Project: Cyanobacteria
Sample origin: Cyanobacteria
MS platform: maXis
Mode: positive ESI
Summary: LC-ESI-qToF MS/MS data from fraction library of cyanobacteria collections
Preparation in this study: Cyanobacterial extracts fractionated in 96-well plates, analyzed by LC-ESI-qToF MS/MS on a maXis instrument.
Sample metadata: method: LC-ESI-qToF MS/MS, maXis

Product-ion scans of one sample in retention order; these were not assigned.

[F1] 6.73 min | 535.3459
strong (>30%): 140.0696 161.1276 169.0173 171.1246 183.1367 199.1233 215.0457 219.1389 227.0781 227.1111 229.1520 233.1548 237.0973 240.1005 255.1235 257.0917 284.1638 306.1330 323.1100 323.2495 327.1540 330.9262 343.1722 353.3476 355.1764 358.1595 362.1628 371.2093 380.2199 406.1777 467.4291 494.3479 496.3100 502.1392 532.2226 533.3315

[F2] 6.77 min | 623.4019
strong (>30%): 97.1075 145.0641 157.1012 174.0238 191.1457 207.0638 213.1646 228.0928 270.3013 282.1981 297.2156 302.1523 304.1897 315.2317 345.2449 347.2086 350.3278 371.3052 373.2019 395.1956 412.2848 439.2972 445.5046 449.1453 468.2126 475.6526 487.1665 512.1599 523.2578 523.3397 538.3323 551.2729 558.3227 605.2966 619.4348 621.3558

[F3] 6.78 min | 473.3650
strong (>30%): 136.0783 163.0687 166.0863 170.0567 179.0849 195.0838 229.0410 239.0383 274.1928 286.1504 289.1407 292.1977 295.0894 300.2774 302.1217 304.0758 314.1414 337.1792 339.0784 351.8834 354.1365 357.6896 369.1310 376.2614 395.1370 409.3411 419.1752 435.2283 454.0857 454.2978 454.8494 471.2306

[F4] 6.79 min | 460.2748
strong (>30%): 101.0034 106.0735 113.0972 118.0929 129.0720 139.1505 146.0705 167.1086 170.9714 173.0935 175.0653 181.0131 183.0671 191.1073 197.1265 225.1275 227.1235 235.0644 242.9773 255.1717 265.0988 281.8878 295.1476 303.2435 315.1774 317.6678 329.2926 337.1565 427.3101 429.2127 441.2272 441.3209 450.5137 458.3661
medium (5-30%): 141.0656 219.0981

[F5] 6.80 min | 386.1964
strong (>30%): 121.1072 123.1150 135.0802 149.0390 157.0468 176.0781 177.1227 187.0250 207.1847 214.0651 215.0726 215.9286 221.0616 237.1103 243.0790 244.0763 246.0770 260.0717 263.1812 271.1568 298.1813 303.1260 313.1479 315.1841 316.1838 317.2048 332.0686 344.1878 347.1848 348.1858 348.2911 349.2914 350.7760 352.2498 373.0954 384.2561

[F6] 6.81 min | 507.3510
strong (>30%): 116.0497 121.0634 137.0715 141.1106 156.0707 164.1124 184.1297 186.0818 195.1341 197.1324 209.0566 215.1018 227.2198 243.0986 248.1260 252.1483 315.1443 318.1578 318.1862 342.2449 359.2197 363.6804 377.1965 383.6669 392.3242 399.1270 401.1452 408.1546 416.2026 421.1704 460.2133 465.8228 485.7283 504.2464 504.8110 505.3282

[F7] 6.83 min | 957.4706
strong (>30%): 124.8988 256.1137 281.0967 295.1249 307.9017 323.1443 335.2018 381.1521 385.1494 409.1750 409.2448 467.1927 481.2100 485.1995 495.2255 499.2294 529.2899 553.2386 571.2290 571.2874 581.2585 582.2701 585.2486 586.3012 595.2635 600.2804 643.2668 667.3071 671.2871 681.3044 711.0057 715.1613 757.3243 767.3453 769.3700 853.3865

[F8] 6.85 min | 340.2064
strong (>30%): 105.0796 109.1035 121.1070 133.0656 140.1098 155.0404 155.1123 162.9796 163.1535 199.0506 201.9671 205.1556 214.8884 224.9124 229.0830 241.9452 251.1061 257.1016 259.2439 262.0390 264.8686 265.0532 265.2152 287.2419 293.2154 301.1388 303.2051 306.2238 309.2225 326.3090 337.2081

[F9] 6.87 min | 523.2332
strong (>30%): 521.3414
medium (5-30%): 84.0477 101.0673 165.0516 176.0460 179.1063 197.1403 201.0634 210.0616 217.0701 225.0497 242.1232 243.0561 244.0733 247.0502 249.0888 255.1779 294.1055 295.1063 297.0609 297.1061 315.0828 321.2529 333.0768 340.1893 342.7303 345.1662 395.1614 407.2296 423.6686 428.6642 467.1888 488.3449 493.2473 501.3329 520.2920

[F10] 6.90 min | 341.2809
strong (>30%): 54.9160 73.0334 109.0639 119.0853 128.1037 133.0646 139.0035 150.1339 152.9413 182.1203 183.0803 189.0575 190.1728 197.0369 207.0983 221.1320 242.1216 251.1564 258.9138 261.1055 263.2031 281.1194 283.0848 293.1912 296.1360 296.8488 298.8889 300.2046 308.1769 319.1411 321.2599 321.6523 325.2133 327.2010 339.2656 339.3134

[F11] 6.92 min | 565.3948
strong (>30%): 66.9057 164.0712 169.1080 172.1128 180.0315 186.0915 215.0925 221.1469 247.0420 263.1192 297.1437 327.2298 330.2028 343.1503 350.1902 395.1601 400.1957 408.2220 430.9455 449.2594 450.2428 464.8472 487.1096 488.2962 498.3117 499.1828 500.2683 501.2436 523.2353 545.7456 549.2659 562.2379 562.3931 562.7587 563.3505 563.7814

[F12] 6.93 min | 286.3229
strong (>30%): 64.0938 98.0629 104.0560 111.8666 112.1151 133.1000 141.0654 144.0783 151.1524 175.8005 177.1673 185.1324 187.0735 199.1669 217.0671 221.2208 224.2113 231.1356 232.2230 233.1245 233.2157 235.1465 239.1211 242.0999 249.0070 249.2174 251.1967 257.0962 260.9287 261.9583 266.1752 266.2439 270.1313 284.3027 284.3327

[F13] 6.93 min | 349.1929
strong (>30%): 101.0632 131.0895 138.1006 139.0728 145.1073 155.1072 161.1378 162.9719 163.1462 173.0984 207.0238 208.1650 212.2070 219.1331 228.2012 232.1836 235.1648 237.0423 245.9141 246.9043 249.1389 249.1797 252.1761 269.2228 270.3125 306.2759 310.2030 315.1823 315.2813 317.2738 327.6907 333.2753 334.2752 343.8400 347.2696 347.3063

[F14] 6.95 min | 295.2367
strong (>30%): 97.0663 149.0196 152.0786 153.0667 160.1350 161.1301 188.0710 211.1212 219.2108 225.0495 272.1169 293.2461
medium (5-30%): 102.0981 109.0972 123.1367 163.1243 181.1011 209.0847 213.0746 214.0780 224.1011 238.1618 245.2248 291.0655 293.2047

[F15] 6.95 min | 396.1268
strong (>30%): 218.1018
medium (5-30%): 116.0536 117.0698 122.0636 165.0872 172.1174 173.1154 177.0189 194.1257 196.1119 217.8711 219.1081 220.0969 222.1956 227.0961 249.0948 269.1085 269.1770 271.1553 272.1551 286.3148 293.1265 293.1703 295.2305 307.2622 311.1896 317.2016 319.2182 321.2062 329.7038 337.1164 347.2468 349.1704 357.1949 358.1983 363.3024

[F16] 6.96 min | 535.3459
strong (>30%): 138.0538 140.0343 142.0218 184.0751 198.0840 217.0787 233.1153 241.1069 242.7815 255.2285 259.1764 261.1086 263.1610 293.1402 301.1154 302.1815 309.2047 317.2099 329.1656 335.1917 353.6620 389.2798 392.3168 398.1483 402.0812 405.1837 406.2620 423.1932 435.1154 497.3243 505.2433 517.3477 519.5272 524.7656 533.3358 533.7158

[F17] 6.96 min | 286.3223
strong (>30%): 111.1158 112.1204 199.1705
medium (5-30%): 92.9332 111.0053 122.1054 142.1333 150.0655 154.1307 156.1101 163.1446 167.0671 183.1206 185.0945 198.2174 201.0913 207.1039 209.0847 219.1743 220.9367 221.2267 224.2209 229.1008 250.2174 251.1910 252.2035 259.0322 266.2451 267.2118 269.1411 272.1367 284.2870 284.3292

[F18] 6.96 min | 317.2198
strong (>30%): 92.0872 107.0882 115.0759 117.0742 131.0849 133.0678 143.0863 150.1374 151.0838 151.1132 163.1472 164.1476 167.0377 171.1142 172.1049 189.1259 197.1066 209.1337 220.2157 223.0953 237.2169 238.2315 240.1098 248.1786 255.1331 255.1776 257.2481 257.9572 276.1697 277.2158 283.2052 299.1617 299.2708 301.2175 311.1920 315.2197

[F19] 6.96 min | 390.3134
strong (>30%): 262.1779 302.2050 309.2043 310.2078 311.2063 372.2835
medium (5-30%): 155.1716 163.1116 165.1103 177.0877 180.8548 193.1426 202.0803 206.1714 215.1858 223.1013 228.7365 234.0961 236.1667 237.1245 253.1978 254.9869 261.2061 273.2112 287.2011 288.1864 291.2250 293.2015 303.2125 309.2470 312.2039 315.1681 325.1665 337.7306 374.2984 388.2507

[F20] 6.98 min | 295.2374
strong (>30%): 97.0645 111.1165 160.1364 163.1550 167.0979 189.0248 229.2607 255.1270 267.0885 277.0968 293.2018
medium (5-30%): 109.1097 158.9616 199.0281 214.9147 226.1766 247.0296 264.1986 293.2347

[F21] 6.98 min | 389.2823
strong (>30%): 309.2034
medium (5-30%): 288.9781 310.2059 311.2078 371.1791 387.2477
weak (<5%): 109.0998 118.9920 121.1004 127.0025 142.0148 149.0047 151.0840 189.1644 219.1686 237.1344 241.0824 254.1407 261.2118 265.1537 274.2223 290.2050 301.1779 302.2072 302.2426 309.1369 312.2078 315.1783 315.2320 323.1926 329.2165 343.1984 346.2318 350.7083 361.0658 386.2955

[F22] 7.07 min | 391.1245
strong (>30%): 389.2289 389.2650
medium (5-30%): 75.8908 134.9846 151.0570 186.1275 271.1691 309.2074 310.2075 318.1747 329.1368 349.1816 352.0583 352.6635 354.6732 373.2328
weak (<5%): 95.0846 137.1341 156.1478 201.0799 207.0410 230.8875 243.9426 246.2606 262.1741 292.1394 315.2289 317.2099 348.9920 356.2506 377.3394

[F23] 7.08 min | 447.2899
strong (>30%): 138.1520 139.0752 154.0532 168.1407 172.1128 207.1024 209.0042 239.0533 307.1158 336.1562 367.2212 369.1244 374.2870 376.2029 391.1078 394.6815 411.7396 420.1856 427.3711 434.2193
medium (5-30%): 123.1146 128.0091 135.1141 155.0601 156.0852 157.0589 159.1206 173.1298 185.0728 273.1521 289.2079 305.2041 322.2057 386.1725 395.0809 419.3539

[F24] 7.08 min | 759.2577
strong (>30%): 389.2307 389.2630 391.1067 392.1105
medium (5-30%): 125.1010 149.0969 217.1169 237.9654 239.0654 288.9136 320.1977 337.1315 337.8038 360.3361 390.0432 390.2426 390.2921 391.0566 391.2371 392.2484 392.2741 393.1096 404.3230 410.0896 417.3187 422.9723 443.3232 555.1768 586.0589 605.1010 617.7076 628.3274 716.7304 756.4858 757.3875 757.4456

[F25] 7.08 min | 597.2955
strong (>30%): 422.2386 465.2389 503.2438 504.2482 521.2522 553.2726 554.2842 565.2392 595.3896
medium (5-30%): 109.0993 191.1455 235.1342 254.1582 255.1745 299.1642 313.1013 313.2140 369.1317 380.3986 389.2406 391.0527 391.1117 396.1021 420.2271 452.2180 461.2342 473.7277 477.2615 493.2645 494.2508 506.4967 523.2650 566.2432 567.3754 581.2819 595.3365

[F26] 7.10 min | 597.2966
strong (>30%): 491.1993 503.2415 504.2513 553.2800 565.2377 566.2396
medium (5-30%): 121.0608 155.1393 238.1402 276.0902 345.2285 371.1631 412.1592 421.2751 430.1935 452.2247 475.2575 476.2385 477.2668 479.2454 491.2471 492.2129 493.2616 505.2653 507.2354 509.2274 521.2507 522.2592 533.2191 538.2585 554.2867 562.6143 579.2690 594.4034 595.3373 595.3777

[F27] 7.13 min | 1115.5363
strong (>30%): 90.9827 114.0597 132.0343 165.0870 189.0928 223.0942 301.2152 340.1555 367.1367 395.1792 471.1792 485.1926 553.2686 568.2782 571.2311 582.2572 589.0197 608.3253 643.2606 646.7415 653.2757 654.2803 667.2881 668.8973 669.2988 671.2567 692.2586 753.3303 754.3354 811.3341 830.3385 839.3782 841.3704 925.4247 927.4161 1011.4576

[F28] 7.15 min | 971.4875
strong (>30%): 146.9829 226.9691 269.1278 288.9220 295.1169 309.1320 311.1356 337.1599 381.2020 390.2931 409.1804 424.1923 453.2282 466.8868 485.2006 486.7137 495.2227 501.2090 509.2316 567.2413 581.2592 582.2681 585.2548 595.2682 609.3041 630.3735 667.2862 671.3192 685.3118 695.3234 712.8031 716.8841 767.3501 781.3473 781.8538 867.4007

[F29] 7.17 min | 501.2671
strong (>30%): 321.1801 381.2043 441.2260 442.2291
medium (5-30%): 147.1184 157.0996 226.9515 239.1366 382.2082 413.2294 414.2336 433.2582 433.2902 443.2274 498.3763 499.2938 499.3376
weak (<5%): 95.0866 142.0955 159.0856 160.1199 174.0322 182.1160 186.1521 187.1172 193.1207 195.1421 213.1620 217.1230 256.9261 305.0028 313.2635 315.1826 322.1877 364.1505 428.2894

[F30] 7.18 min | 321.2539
strong (>30%): 132.9486 133.0656 144.0927 157.0640 161.1076 166.0733 167.0261 195.1254 200.1161 223.0629 227.2044 238.0976 244.7672 267.0853 274.1399 275.1986 283.1787 290.1803 301.1918 301.2228 303.1774 318.2541 319.2243 319.2475

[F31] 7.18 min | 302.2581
strong (>30%): 105.0694 119.0854 129.0719 133.0656 149.1335 173.1300 181.1174 181.9190 185.1362 188.1531 190.1894 193.1650 212.2333 218.7623 225.2199 228.1111 230.1686 231.9897 239.8018 242.1589 247.2330 260.2574 262.9741 275.1590 275.2316 277.8825 300.2014 300.2872 300.3191

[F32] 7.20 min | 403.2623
strong (>30%): 105.0511 145.1002 146.1521 151.0767 195.0282 212.2420 216.1418 219.1245 235.0979 259.1415 263.2324 268.1630 270.1840 270.2461 271.1006 271.7203 275.1327 302.2487 303.2461 322.2418 323.1927 325.2029 325.7127 334.2148 349.1560 364.2048 365.1842 366.1204 368.1642 370.0759 371.1524 378.1899 384.9382 392.6920 400.3797 401.1167

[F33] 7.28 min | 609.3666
strong (>30%): 58.9729 135.0794 151.1181 191.0382 202.1309 207.1154 224.0981 237.1218 259.1219 259.1764 267.1663 272.1563 275.2082 287.2551 288.1124 304.2314 308.2327 311.2512 313.2421 318.2279 343.1464 381.1674 415.3006 462.3575 475.0555 480.2033 491.3041 513.3856 517.3295 532.8013 536.1276 543.3027 560.1251 588.6052 606.3772 607.3465

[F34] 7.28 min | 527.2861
strong (>30%): 131.9842 151.0740 157.0638 172.0892 173.0682 176.0828 205.0613 213.1269 228.1049 312.9392 315.1963 327.2224 335.1317 338.1586 339.3160 352.1292 361.2129 364.1842 366.7408 387.2133 411.1945 425.2088 425.2590 426.2099 427.2083 430.6685 431.2787 447.2652 454.3648 463.2929 475.1754 486.2709 490.2504 490.3826 493.3220 525.7416

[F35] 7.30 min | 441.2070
strong (>30%): 121.0282 134.1237 135.1143 146.0582 147.0798 157.1014 173.0855 183.0239 203.0915 209.1310 231.1146 251.2071 271.1628 293.2325 298.0468 316.2045 323.1999 334.1128 347.2564 357.2831 364.2986 376.3165 379.0301 380.7251 390.9744 397.2440 403.2917 405.2484 407.2940 407.3262 408.2303 421.3535 421.7540 423.3276 437.6643 438.2682

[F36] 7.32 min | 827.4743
strong (>30%): 425.2136
medium (5-30%): 365.1920 421.2468 426.2184 427.2189
weak (<5%): 177.0851 227.0272 248.0125 250.1733 309.1465 342.1114 355.1605 366.1921 369.1495 381.2179 385.1953 395.2510 411.8889 417.2638 439.1763 445.1645 483.3439 486.8679 496.3367 535.6577 573.2912 627.2602 642.1452 643.8004 776.4220 792.7205 794.3967 811.3297 825.3934 825.5282 825.9685

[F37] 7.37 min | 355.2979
strong (>30%): 113.0674 116.0686 133.0968 147.1158 157.1736 159.1156 165.0796 167.1443 185.1324 192.1732 197.0787 205.1868 209.1164 222.0918 227.1134 262.2289 270.1378 275.1554 275.1884 278.3136 288.9229 295.2292 299.2846 301.2847 302.3080 308.8655 313.3020 315.1725 326.1686 332.1801 335.1645 336.3077 338.3453 353.0658 353.2070 353.2633

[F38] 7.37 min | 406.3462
strong (>30%): 149.1066 157.0115 165.0898 185.1351 191.0823 198.0970 213.0921 219.0712 226.1734 236.0811 243.8960 255.0887 257.0503 257.0726 258.1011 274.1429 293.1164 309.2035 311.1851 334.2871 334.3126 335.1172 345.9872 347.2358 349.1779 360.0905 361.0817 362.2084 363.1900 387.2447 389.1963 403.2513 404.0861 404.2509

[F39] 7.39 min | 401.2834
strong (>30%): 399.3068
weak (<5%): 259.1568 302.2457 313.1465 399.1926

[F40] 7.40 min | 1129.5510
strong (>30%): 281.0915 296.1150 303.9082 375.1724 399.1584 400.1795 431.1141 481.1995 483.2383 495.2214 540.3096 549.2631 557.1611 581.2571 654.2838 667.2836 681.3109 738.7230 743.3312 747.3915 753.3241 755.3284 767.3472 802.9778 843.3493 853.3848 886.2819 929.5360 939.4368 940.4191 943.7999 961.4153 962.0263 982.3907 1063.7412 1087.4783
